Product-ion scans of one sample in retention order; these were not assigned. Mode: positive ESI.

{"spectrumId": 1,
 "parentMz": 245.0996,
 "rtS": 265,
 "mz": [139.0749, 170.0756, 184.9380, 203.0358, 227.0477, 239.9376, 245.1005],
 "y": [8, 7, 12, 12, 9, 9, 100]}

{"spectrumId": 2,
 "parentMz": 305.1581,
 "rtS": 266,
 "mz": [89.0598, 167.0167, 170.0368, 215.8895, 251.0894, 253.1959, 269.9202, 271.1699, 275.9623, 305.1561],
 "y": [9, 9, 11, 9, 8, 10, 10, 10, 11, 100]}

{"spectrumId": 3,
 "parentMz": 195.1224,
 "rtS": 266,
 "mz": [89.0658, 135.0494, 156.9734, 160.0300, 176.9795, 195.1210],
 "y": [24, 56, 54, 45, 96, 100]}

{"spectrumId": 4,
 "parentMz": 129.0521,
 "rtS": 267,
 "mz": [109.5239, 129.0526],
 "y": [23, 100]}

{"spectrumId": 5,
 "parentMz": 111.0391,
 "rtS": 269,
 "mz": [87.0062, 88.0204, 97.0301],
 "y": [66, 100, 76]}

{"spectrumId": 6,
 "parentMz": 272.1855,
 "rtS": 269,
 "mz": [85.1024, 152.9520, 158.0888, 195.1387, 217.0791, 230.9247, 232.9492, 236.9711, 255.1557, 256.1663],
 "y": [26, 17, 23, 86, 29, 17, 31, 27, 100, 20]}

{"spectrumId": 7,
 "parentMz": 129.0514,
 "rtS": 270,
 "mz": [96.0429, 129.0521],
 "y": [10, 100]}

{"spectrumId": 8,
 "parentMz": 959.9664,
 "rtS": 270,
 "mz": [484.3416, 493.0004, 565.2407, 695.3597, 730.8329, 781.7965, 821.2078, 873.7015, 957.9904, 959.9617],
 "y": [15, 18, 15, 14, 22, 16, 19, 16, 18, 100]}

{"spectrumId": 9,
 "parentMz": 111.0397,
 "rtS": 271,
 "mz": [79.0169, 88.0257, 97.0308, 98.0248, 99.0114],
 "y": [66, 100, 52, 53, 59]}

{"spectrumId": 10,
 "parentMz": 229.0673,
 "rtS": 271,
 "mz": [115.0058, 183.0009, 188.0206, 209.9557, 209.9837, 211.0041, 212.9225, 226.9974, 227.1348, 229.0684],
 "y": [44, 33, 45, 35, 18, 26, 33, 44, 23, 100]}

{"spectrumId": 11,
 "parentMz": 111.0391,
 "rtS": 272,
 "mz": [79.0180, 87.0040, 88.0263, 92.9426, 99.0258, 100.0316, 100.9018, 109.0342],
 "y": [40, 39, 39, 45, 31, 100, 8, 41]}

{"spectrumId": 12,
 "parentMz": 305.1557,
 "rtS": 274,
 "mz": [107.0755, 208.0985, 240.1304, 251.0781, 275.1552, 276.9162, 281.8790, 300.8959, 303.0303, 303.2452],
 "y": [96, 67, 82, 58, 58, 55, 100, 88, 90, 90]}

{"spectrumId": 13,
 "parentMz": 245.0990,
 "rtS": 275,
 "mz": [124.0857, 198.1637, 211.1293, 221.0413, 226.2280, 228.1109, 229.0125, 243.1752, 245.1013],
 "y": [12, 16, 17, 8, 8, 7, 9, 7, 100]}

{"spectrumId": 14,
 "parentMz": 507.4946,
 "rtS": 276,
 "mz": [255.8711, 345.3340, 366.8857, 373.2236, 406.2538, 408.0134, 421.2883, 469.9945, 480.9271, 507.5006],
 "y": [45, 39, 37, 41, 45, 47, 36, 37, 39, 100]}

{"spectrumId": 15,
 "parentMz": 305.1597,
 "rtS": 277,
 "mz": [99.1191, 101.0584, 185.1272, 193.0609, 215.8947, 225.0631, 240.9433, 266.9000, 289.1657, 305.1573],
 "y": [15, 17, 17, 20, 21, 14, 16, 23, 14, 100]}

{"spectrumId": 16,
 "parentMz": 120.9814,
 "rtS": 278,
 "mz": [84.9585, 97.0273, 102.9699, 103.0041],
 "y": [100, 11, 17, 15]}

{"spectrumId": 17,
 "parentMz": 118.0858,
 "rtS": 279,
 "mz": [100.0279, 118.0857],
 "y": [15, 100]}

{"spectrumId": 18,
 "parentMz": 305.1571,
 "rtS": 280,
 "mz": [139.0759, 164.9971, 229.0368, 233.0680, 251.0670, 263.1032, 278.9551, 288.0346, 292.9655, 305.1544],
 "y": [33, 22, 17, 15, 18, 17, 8, 12, 4, 100]}

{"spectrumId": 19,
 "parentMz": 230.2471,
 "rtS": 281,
 "mz": [91.0530, 129.0610, 200.1119, 209.0716, 211.9956, 224.9867, 228.0252, 230.2451],
 "y": [10, 8, 14, 12, 15, 6, 7, 100]}

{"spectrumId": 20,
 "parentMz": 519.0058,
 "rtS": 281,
 "mz": [177.9832, 204.9979, 264.8305, 332.9767, 387.0802, 495.5519, 498.4961, 499.0269, 507.5004, 516.9964],
 "y": [33, 31, 35, 33, 34, 29, 100, 35, 75, 41]}

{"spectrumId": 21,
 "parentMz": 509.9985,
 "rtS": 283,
 "mz": [252.0307, 356.8340, 426.2122, 433.8959, 459.3969, 462.9474, 498.5730, 503.8832, 507.4908, 507.9924],
 "y": [43, 48, 41, 47, 47, 51, 47, 46, 90, 100]}

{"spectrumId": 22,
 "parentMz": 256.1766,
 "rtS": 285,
 "mz": [133.0798, 177.1079, 197.0727, 220.2197, 233.0465, 236.9500, 239.1485, 240.0043, 240.1509],
 "y": [25, 51, 28, 26, 20, 17, 78, 30, 100]}

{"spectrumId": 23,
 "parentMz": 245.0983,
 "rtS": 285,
 "mz": [179.9334, 185.0399, 186.8978, 188.9739, 245.1005],
 "y": [7, 5, 9, 6, 100]}

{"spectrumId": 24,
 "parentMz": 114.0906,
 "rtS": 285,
 "mz": [96.0419, 114.0915],
 "y": [15, 100]}

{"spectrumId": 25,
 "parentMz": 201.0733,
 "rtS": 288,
 "mz": [143.0266, 157.0116, 181.1543, 183.0183, 183.1739, 185.1607, 201.0734],
 "y": [3, 5, 4, 3, 4, 4, 100]}

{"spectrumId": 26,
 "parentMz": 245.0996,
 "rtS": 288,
 "mz": [117.0946, 154.0708, 203.0839, 233.9626, 245.0984],
 "y": [7, 5, 8, 11, 100]}

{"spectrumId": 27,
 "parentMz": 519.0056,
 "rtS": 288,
 "mz": [218.0025, 247.9383, 277.1820, 313.0486, 438.0088, 476.9993, 479.7935, 498.5023, 507.5085, 508.0138],
 "y": [37, 34, 32, 42, 31, 31, 33, 89, 100, 38]}

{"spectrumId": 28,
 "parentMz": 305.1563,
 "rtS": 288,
 "mz": [191.0601, 237.0977, 248.8825, 248.9420, 249.2622, 256.2564, 272.9269, 278.9469, 303.1774, 305.1544],
 "y": [11, 11, 16, 12, 12, 12, 11, 11, 17, 100]}

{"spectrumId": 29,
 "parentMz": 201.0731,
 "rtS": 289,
 "mz": [128.0014, 163.9590, 165.1683, 173.9295, 194.9931, 201.0727],
 "y": [4, 8, 1, 7, 5, 100]}

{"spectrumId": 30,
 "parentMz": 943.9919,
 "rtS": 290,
 "mz": [143.9423, 271.1533, 293.1351, 483.4375, 576.7625, 618.7865, 657.9753, 906.8763, 922.0650, 943.9949],
 "y": [5, 4, 6, 5, 4, 5, 4, 5, 4, 100]}

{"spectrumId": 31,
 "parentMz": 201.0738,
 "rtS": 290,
 "mz": [141.0845, 182.9830, 201.0724],
 "y": [8, 10, 100]}

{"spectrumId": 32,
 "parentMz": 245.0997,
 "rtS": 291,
 "mz": [161.0424, 212.1421, 221.9382, 245.1001],
 "y": [6, 7, 9, 100]}

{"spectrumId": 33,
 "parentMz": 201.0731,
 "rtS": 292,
 "mz": [118.0530, 125.0574, 183.1425, 185.1170, 191.0146, 201.0746],
 "y": [12, 7, 10, 9, 2, 100]}

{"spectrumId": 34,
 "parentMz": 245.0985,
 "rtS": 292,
 "mz": [203.0308, 209.1810, 212.9366, 245.0991],
 "y": [16, 7, 10, 100]}

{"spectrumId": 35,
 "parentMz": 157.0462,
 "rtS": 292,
 "mz": [124.9718, 157.0483],
 "y": [20, 100]}

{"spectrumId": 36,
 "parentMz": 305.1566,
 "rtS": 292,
 "mz": [171.0171, 188.9739, 233.1146, 245.1062, 268.0020, 289.2771, 290.8968, 301.1758, 303.0687, 305.1538],
 "y": [8, 7, 10, 7, 9, 8, 4, 4, 14, 100]}

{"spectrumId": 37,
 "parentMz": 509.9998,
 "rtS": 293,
 "mz": [149.0812, 231.0114, 329.8765, 415.0964, 420.8679, 438.8498, 480.4930, 499.0036, 507.4975, 508.0166],
 "y": [36, 28, 39, 62, 38, 31, 31, 33, 100, 36]}

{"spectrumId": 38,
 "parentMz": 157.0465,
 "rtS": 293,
 "mz": [133.9782, 138.9907, 157.0483],
 "y": [24, 22, 100]}

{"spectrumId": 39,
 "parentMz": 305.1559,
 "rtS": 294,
 "mz": [157.0190, 190.0257, 206.8742, 230.8725, 245.0310, 272.9721, 285.2056, 303.1541, 305.1543],
 "y": [11, 19, 14, 16, 3, 14, 9, 13, 100]}

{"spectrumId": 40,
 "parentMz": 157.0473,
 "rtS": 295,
 "mz": [101.9495, 103.0054, 133.9798, 137.9712, 157.0477],
 "y": [12, 11, 15, 18, 100]}

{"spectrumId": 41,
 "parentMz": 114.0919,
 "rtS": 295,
 "mz": [114.0556, 114.0915, 114.1212],
 "y": [11, 100, 3]}

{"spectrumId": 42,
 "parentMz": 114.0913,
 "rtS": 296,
 "mz": [114.0537, 114.0975],
 "y": [22, 100]}

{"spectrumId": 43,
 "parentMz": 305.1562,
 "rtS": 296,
 "mz": [89.0623, 204.8774, 211.0395, 241.0808, 259.0975, 263.1011, 273.1103, 285.1879, 287.1091, 305.1547],
 "y": [12, 16, 17, 11, 11, 7, 11, 11, 15, 100]}

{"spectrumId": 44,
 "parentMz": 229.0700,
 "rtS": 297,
 "mz": [95.0840, 99.9886, 202.0438, 209.0344, 210.1310],
 "y": [17, 60, 62, 68, 100]}

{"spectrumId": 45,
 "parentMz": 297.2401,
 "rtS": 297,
 "mz": [123.1146, 137.0470, 221.0245, 222.9228, 257.1454, 297.2404],
 "y": [11, 16, 11, 16, 24, 100]}

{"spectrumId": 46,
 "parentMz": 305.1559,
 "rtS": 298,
 "mz": [89.0588, 115.0737, 163.0299, 175.0965, 180.8971, 212.8607, 256.9552, 281.0000, 286.0954, 305.1565],
 "y": [11, 18, 14, 16, 11, 11, 11, 14, 11, 100]}

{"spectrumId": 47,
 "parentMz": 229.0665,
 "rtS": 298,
 "mz": [167.0314, 202.0473, 202.9413, 209.9465, 215.0563, 216.9603, 218.9978, 229.0672],
 "y": [22, 13, 17, 18, 16, 19, 21, 100]}

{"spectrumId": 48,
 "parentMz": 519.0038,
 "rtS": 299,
 "mz": [260.8624, 293.2416, 326.9195, 377.9389, 404.4751, 416.9904, 498.4824, 500.4898, 503.8107, 507.4928],
 "y": [21, 26, 27, 20, 30, 26, 39, 29, 38, 100]}

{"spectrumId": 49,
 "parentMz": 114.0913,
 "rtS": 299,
 "mz": [94.9400, 114.0926],
 "y": [14, 100]}

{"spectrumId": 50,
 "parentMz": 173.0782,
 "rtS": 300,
 "mz": [96.0887, 113.9667, 149.9543, 163.9545, 167.9469, 173.0798],
 "y": [7, 8, 7, 11, 8, 100]}

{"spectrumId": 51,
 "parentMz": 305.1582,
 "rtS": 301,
 "mz": [193.0567, 248.9422, 287.0645, 287.2651, 300.9856, 303.0768, 303.1477, 305.1561],
 "y": [10, 20, 13, 4, 14, 9, 14, 100]}

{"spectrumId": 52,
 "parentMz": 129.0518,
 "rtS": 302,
 "mz": [81.0732, 92.9414, 106.5261, 129.0525],
 "y": [8, 10, 13, 100]}

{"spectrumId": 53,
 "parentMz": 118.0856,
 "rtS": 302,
 "mz": [117.5114, 118.0888],
 "y": [14, 100]}

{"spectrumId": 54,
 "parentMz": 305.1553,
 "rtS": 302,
 "mz": [99.0462, 211.9665, 236.1149, 247.0693, 285.0718, 286.0363, 287.2390, 289.1647, 303.0334, 305.1573],
 "y": [20, 13, 17, 22, 20, 15, 31, 19, 9, 100]}

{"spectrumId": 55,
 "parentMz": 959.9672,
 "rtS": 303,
 "mz": [392.8515, 524.9179, 647.7163, 708.5322, 743.0137, 744.8805, 801.6937, 831.5534, 873.7720, 959.9572],
 "y": [31, 23, 22, 28, 33, 21, 24, 24, 37, 100]}

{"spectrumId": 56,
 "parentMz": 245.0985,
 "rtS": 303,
 "mz": [151.9809, 174.9824, 184.9478, 199.0605, 227.0173, 243.1171, 245.1018],
 "y": [20, 21, 22, 17, 17, 16, 100]}

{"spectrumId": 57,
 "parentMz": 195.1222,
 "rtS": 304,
 "mz": [97.9901, 133.0865, 151.0998, 151.1258, 163.9634, 176.9789, 177.1108, 179.0890, 188.9775, 195.1186],
 "y": [25, 20, 26, 23, 39, 79, 38, 24, 29, 100]}

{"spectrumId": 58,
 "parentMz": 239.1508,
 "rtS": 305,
 "mz": [89.0509, 89.0969, 133.0856, 180.0587, 187.0125, 200.0942, 218.1305, 220.9320, 223.2019, 239.1533],
 "y": [33, 39, 49, 22, 33, 38, 23, 20, 20, 100]}

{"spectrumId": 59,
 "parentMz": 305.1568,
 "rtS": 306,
 "mz": [181.0378, 187.0317, 233.8990, 245.0981, 251.0772, 258.7729, 285.2862, 290.2834, 303.1819, 305.1560],
 "y": [9, 9, 11, 9, 14, 19, 9, 10, 14, 100]}

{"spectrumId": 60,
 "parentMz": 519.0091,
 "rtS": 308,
 "mz": [238.9580, 300.9391, 345.3580, 473.8153, 476.9875, 507.4922, 508.0003, 508.4996, 509.4805, 510.9904],
 "y": [14, 15, 22, 19, 14, 100, 14, 19, 18, 18]}

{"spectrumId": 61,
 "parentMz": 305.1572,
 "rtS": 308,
 "mz": [107.0735, 125.1372, 174.9919, 225.0645, 251.9118, 269.9196, 287.2014, 303.1122, 303.1337, 305.1544],
 "y": [20, 17, 25, 9, 24, 22, 15, 17, 15, 100]}

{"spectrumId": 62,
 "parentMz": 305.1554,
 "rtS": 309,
 "mz": [157.0381, 192.0148, 200.1666, 207.0515, 283.0760, 305.1559],
 "y": [7, 11, 8, 11, 2, 100]}

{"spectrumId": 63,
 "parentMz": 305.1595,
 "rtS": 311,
 "mz": [209.0353, 211.0282, 217.0800, 225.0574, 251.0741, 251.9002, 279.0873, 285.2046, 303.1871, 305.1583],
 "y": [18, 12, 9, 11, 11, 15, 8, 2, 18, 100]}

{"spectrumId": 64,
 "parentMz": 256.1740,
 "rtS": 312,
 "mz": [131.1076, 138.0374, 202.1268, 202.9334, 221.1373, 233.9763, 238.0102, 239.1551, 240.1606, 240.7453],
 "y": [22, 31, 32, 29, 21, 27, 23, 100, 22, 18]}

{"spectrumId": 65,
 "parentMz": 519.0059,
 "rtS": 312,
 "mz": [255.8806, 290.8351, 308.0367, 333.0684, 421.9840, 424.4819, 475.0201, 498.4656, 499.0190, 507.4948],
 "y": [31, 32, 35, 28, 28, 41, 31, 33, 44, 100]}

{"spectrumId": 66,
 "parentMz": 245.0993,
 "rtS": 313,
 "mz": [89.0613, 150.1047, 186.9317, 194.1315, 197.0944, 205.1268, 212.1420, 225.9273, 227.0361, 245.1003],
 "y": [9, 6, 10, 7, 6, 11, 8, 9, 11, 100]}

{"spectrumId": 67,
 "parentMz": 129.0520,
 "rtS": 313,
 "mz": [92.9343, 92.9415, 111.9836, 129.0538],
 "y": [8, 11, 2, 100]}

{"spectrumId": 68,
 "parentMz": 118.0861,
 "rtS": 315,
 "mz": [93.5893, 99.4904, 118.0880],
 "y": [9, 26, 100]}

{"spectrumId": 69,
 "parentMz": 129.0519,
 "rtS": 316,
 "mz": [85.0403, 115.0131, 129.0524],
 "y": [13, 11, 100]}

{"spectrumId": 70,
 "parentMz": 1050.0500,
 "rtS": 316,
 "mz": [129.0513, 280.8598, 400.8273, 466.9639, 611.2791, 627.7025, 731.3474, 961.7733, 1025.1392, 1033.2185],
 "y": [100, 12, 15, 13, 12, 11, 12, 16, 11, 11]}

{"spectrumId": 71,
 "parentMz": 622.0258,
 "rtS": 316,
 "mz": [103.0787, 267.9554, 304.8548, 353.8337, 457.3103, 460.7975, 540.4274, 604.9933, 619.0010, 622.0292],
 "y": [31, 30, 23, 28, 28, 22, 26, 34, 23, 100]}

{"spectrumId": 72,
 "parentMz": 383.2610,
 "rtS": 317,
 "mz": [165.8855, 290.8342, 306.0432, 308.9041, 309.8738, 337.0080, 347.0260, 365.2537, 372.9629, 381.2419],
 "y": [41, 40, 61, 58, 56, 56, 63, 39, 57, 100]}

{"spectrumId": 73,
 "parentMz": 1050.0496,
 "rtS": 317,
 "mz": [129.0535, 411.8235, 606.9231, 735.7513, 849.8837, 922.5811, 935.1131, 1009.1958, 1033.0989, 1043.7521],
 "y": [100, 14, 15, 22, 14, 18, 15, 15, 15, 21]}

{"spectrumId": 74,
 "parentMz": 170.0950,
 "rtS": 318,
 "mz": [169.1292, 170.0980],
 "y": [14, 100]}

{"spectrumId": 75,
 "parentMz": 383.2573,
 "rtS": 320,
 "mz": [156.8874, 167.0854, 175.1297, 181.1277, 269.9323, 331.2124, 341.2349, 366.9548, 381.2418, 383.2625],
 "y": [17, 31, 30, 20, 35, 22, 21, 21, 64, 100]}

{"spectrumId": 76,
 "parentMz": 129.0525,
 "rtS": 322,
 "mz": [92.9488, 108.0426, 110.9534, 114.0421, 129.0523],
 "y": [11, 20, 7, 14, 100]}

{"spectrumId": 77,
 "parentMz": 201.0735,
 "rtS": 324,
 "mz": [134.9438, 159.0755, 182.9754, 185.1046, 201.0753],
 "y": [5, 8, 6, 6, 100]}

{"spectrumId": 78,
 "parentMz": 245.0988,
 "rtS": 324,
 "mz": [175.9980, 185.9464, 187.0314, 203.0304, 207.1747, 225.0070, 233.2040, 245.1012],
 "y": [6, 6, 6, 5, 8, 6, 2, 100]}

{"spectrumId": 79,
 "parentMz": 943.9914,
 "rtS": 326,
 "mz": [189.0442, 191.0643, 258.9016, 501.2025, 510.7593, 588.2690, 610.6888, 736.6447, 798.6912, 943.9955],
 "y": [10, 10, 9, 8, 8, 11, 10, 9, 10, 100]}

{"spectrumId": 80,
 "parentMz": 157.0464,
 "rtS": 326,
 "mz": [102.9725, 106.9630, 120.9795, 139.0781, 157.0463],
 "y": [4, 7, 7, 8, 100]}

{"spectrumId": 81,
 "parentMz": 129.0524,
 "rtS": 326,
 "mz": [110.0268, 111.9730, 129.0514],
 "y": [8, 19, 100]}

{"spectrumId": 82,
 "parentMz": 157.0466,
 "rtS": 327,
 "mz": [124.9753, 157.0462],
 "y": [7, 100]}

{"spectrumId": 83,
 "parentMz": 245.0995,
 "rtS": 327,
 "mz": [185.0415, 235.0728, 245.1006],
 "y": [7, 13, 100]}

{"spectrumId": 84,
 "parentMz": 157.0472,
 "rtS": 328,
 "mz": [84.9593, 90.9788, 116.0161, 116.0503, 116.9302, 137.9698, 139.1241, 142.0747, 146.0322, 157.0465],
 "y": [3, 4, 3, 6, 4, 4, 4, 4, 6, 100]}

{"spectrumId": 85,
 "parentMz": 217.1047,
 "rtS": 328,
 "mz": [157.0477, 157.0844, 192.9630, 193.9775, 195.0328, 205.1065, 209.0875, 217.1052],
 "y": [1, 4, 4, 4, 7, 5, 3, 100]}

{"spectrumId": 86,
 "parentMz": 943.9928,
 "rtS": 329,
 "mz": [116.9322, 313.1889, 513.2206, 580.5815, 598.6729, 753.2417, 802.0497, 904.9240, 940.9908, 943.9908],
 "y": [10, 13, 14, 11, 12, 13, 12, 9, 10, 100]}

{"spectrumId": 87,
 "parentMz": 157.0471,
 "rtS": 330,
 "mz": [102.9696, 115.9660, 134.0578, 138.9935, 143.9868, 149.9624, 157.0463],
 "y": [7, 3, 7, 9, 9, 2, 100]}

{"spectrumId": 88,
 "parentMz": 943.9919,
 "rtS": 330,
 "mz": [300.0349, 363.4163, 394.3104, 401.2964, 567.9321, 604.9366, 678.7136, 783.7097, 903.0347, 943.9927],
 "y": [7, 12, 8, 9, 7, 12, 7, 10, 9, 100]}

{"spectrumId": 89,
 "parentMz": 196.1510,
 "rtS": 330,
 "mz": [89.0589, 133.0838, 159.8982, 173.1350, 174.9733, 176.9814, 179.0953, 179.1780, 193.0204, 196.1501],
 "y": [25, 29, 24, 85, 28, 40, 38, 37, 46, 100]}

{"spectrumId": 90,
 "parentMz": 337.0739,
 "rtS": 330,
 "mz": [172.8886, 192.9089, 212.9210, 252.8715, 297.9548, 307.1427, 315.0980, 317.1573, 335.2141, 337.0783],
 "y": [5, 6, 6, 11, 10, 9, 8, 6, 10, 100]}

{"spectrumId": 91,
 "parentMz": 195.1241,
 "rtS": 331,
 "mz": [133.0954, 158.9691, 173.1343, 176.9803, 179.0898, 191.1400, 195.1206],
 "y": [34, 28, 64, 100, 37, 18, 40]}

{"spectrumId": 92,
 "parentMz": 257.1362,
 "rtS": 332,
 "mz": [157.0486, 167.0680, 167.0853, 185.1090, 239.1532, 239.9347, 239.9738, 240.1535, 255.1908, 257.1369],
 "y": [19, 20, 9, 9, 26, 31, 4, 39, 16, 100]}

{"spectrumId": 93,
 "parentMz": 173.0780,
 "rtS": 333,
 "mz": [118.0727, 138.9592, 150.9433, 155.0661, 155.1419, 173.0770],
 "y": [21, 16, 13, 17, 8, 100]}

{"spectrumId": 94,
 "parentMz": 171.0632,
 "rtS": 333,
 "mz": [101.0709, 171.0629],
 "y": [12, 100]}

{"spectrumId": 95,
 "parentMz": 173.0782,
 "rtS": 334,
 "mz": [109.0969, 131.9256, 133.9798, 141.9570, 153.0687, 156.9767, 161.9938, 162.0150, 162.0667, 173.0793],
 "y": [7, 7, 11, 8, 13, 6, 12, 9, 9, 100]}

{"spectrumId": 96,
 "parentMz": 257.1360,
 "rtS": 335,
 "mz": [131.0731, 178.1211, 191.1625, 197.1903, 234.0022, 237.0924, 239.2379, 244.0960, 251.0520, 257.1328],
 "y": [16, 18, 18, 17, 15, 24, 19, 15, 22, 100]}

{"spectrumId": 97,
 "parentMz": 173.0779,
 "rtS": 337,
 "mz": [98.0048, 130.0626, 149.9391, 153.0359, 173.0776],
 "y": [10, 16, 20, 12, 100]}

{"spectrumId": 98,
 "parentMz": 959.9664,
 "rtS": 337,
 "mz": [488.8141, 572.9042, 582.8691, 611.8560, 667.7341, 707.8491, 787.6700, 789.4408, 846.7200, 958.0159],
 "y": [53, 58, 58, 65, 74, 44, 58, 100, 48, 48]}

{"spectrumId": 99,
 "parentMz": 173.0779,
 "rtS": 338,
 "mz": [142.9822, 154.1352, 173.0767],
 "y": [11, 2, 100]}

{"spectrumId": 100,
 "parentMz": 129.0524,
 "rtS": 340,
 "mz": [74.9299, 121.0323, 129.0521],
 "y": [17, 21, 100]}

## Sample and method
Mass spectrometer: maXis
Run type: blank
Method: C18 reverse phase, ESI positive, maXis
Title: Shiseido skin samples
